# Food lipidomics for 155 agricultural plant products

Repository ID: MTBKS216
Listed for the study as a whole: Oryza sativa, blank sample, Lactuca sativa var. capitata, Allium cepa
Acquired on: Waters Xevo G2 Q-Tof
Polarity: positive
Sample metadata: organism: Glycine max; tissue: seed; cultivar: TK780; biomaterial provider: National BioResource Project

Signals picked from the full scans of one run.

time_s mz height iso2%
295 932.7110 1.5e3 -
295 802.6283 9.6e2 -
295 255.1585 9.0e2 -
295 892.7097 7.2e2 -
295 393.2884 6.6e2 -
297 429.3748 1.1e3 -
297 968.7509 1.1e3 -
297 938.7287 1.0e3 -
297 962.7589 1.0e3 -
297 972.7635 8.4e2 -
297 967.7445 7.6e2 -
297 842.5854 7.3e2 -
297 891.7149 6.6e2 -
299 959.7599 1.8e3 -
299 936.6564 9.3e2 -
299 399.3448 8.9e2 -
299 756.5594 8.2e2 -
299 193.1451 7.1e2 -
301 818.6621 2.2e3 -
301 957.7296 1.5e3 -
303 188.9583 1.5e3 -
303 723.4106 1.3e3 -
303 211.1333 1.3e3 -
303 427.3693 1.2e3 -
303 171.1505 1.1e3 -
303 986.7545 6.4e2 -
305 889.6961 1.5e3 -
305 663.5729 1.5e3 -
305 906.7243 9.5e2 -
305 952.7472 7.4e2 -
307 945.6569 2.2e3 -
307 695.4652 1.8e3 -
307 623.5308 9.3e2 -
307 251.1932 7.9e2 -
309 228.1956 2.1e3 -
309 1016.7458 1.6e3 -
309 780.5561 1.5e3 -
309 832.6646 1.4e3 -
309 894.7300 1.1e3 -
309 260.1505 6.6e2 -
311 963.7459 2.3e3 -
311 149.0239 2.2e3 -
311 902.7153 1.8e3 -
311 227.1275 1.8e3 -
311 129.1030 1.2e3 -
311 962.7476 1.2e3 -
311 956.7503 9.0e2 -
311 1035.7302 7.0e2 -
311 873.7070 6.2e2 -
311 239.1303 6.0e2 -
312 846.6174 1.1e3 -
312 966.6953 1.1e3 -
312 1034.7528 8.3e2 -
312 114.0924 6.8e2 -
312 201.1110 6.7e2 -
312 866.5901 6.2e2 -
314 147.9321 2.5e3 -
314 831.6661 1.6e3 -
314 928.6573 1.4e3 -
318 916.7185 2.0e3 -
318 936.7385 1.6e3 -
318 960.7806 1.3e3 -
318 171.1480 1.1e3 -
318 850.6654 1.1e3 -
318 867.5993 6.3e2 -
320 170.1292 2.0e3 -
320 714.5056 1.8e3 -
320 969.7680 1.6e3 -
320 950.7916 1.1e3 -
320 791.6398 1.0e3 -
320 193.1452 9.3e2 -
320 910.7049 9.0e2 -
320 712.4896 8.2e2 -
320 197.1206 6.9e2 -
320 759.6078 5.9e2 -
322 948.6831 2.4e3 -
322 1036.7490 2.1e3 -
322 251.1841 1.3e3 -
322 898.7142 1.1e3 -
322 664.5842 9.9e2 -
322 869.7177 9.1e2 -
322 963.7779 7.8e2 -
324 887.7147 1.0e3 -
324 962.6846 8.4e2 -
324 213.1107 7.2e2 -
324 141.0904 7.2e2 -
324 165.0894 6.2e2 -
326 169.0868 2.1e3 -
326 964.6832 1.9e3 -
326 151.0958 1.3e3 -
326 269.2453 8.0e2 -
326 870.6284 6.9e2 -
326 137.0970 6.9e2 -
328 877.7285 2.5e3 -
328 889.6998 1.7e3 -
328 1040.8024 1.5e3 -
328 958.7540 1.2e3 -
328 959.7697 1.1e3 -
328 690.5054 9.8e2 -
328 742.6202 7.9e2 -
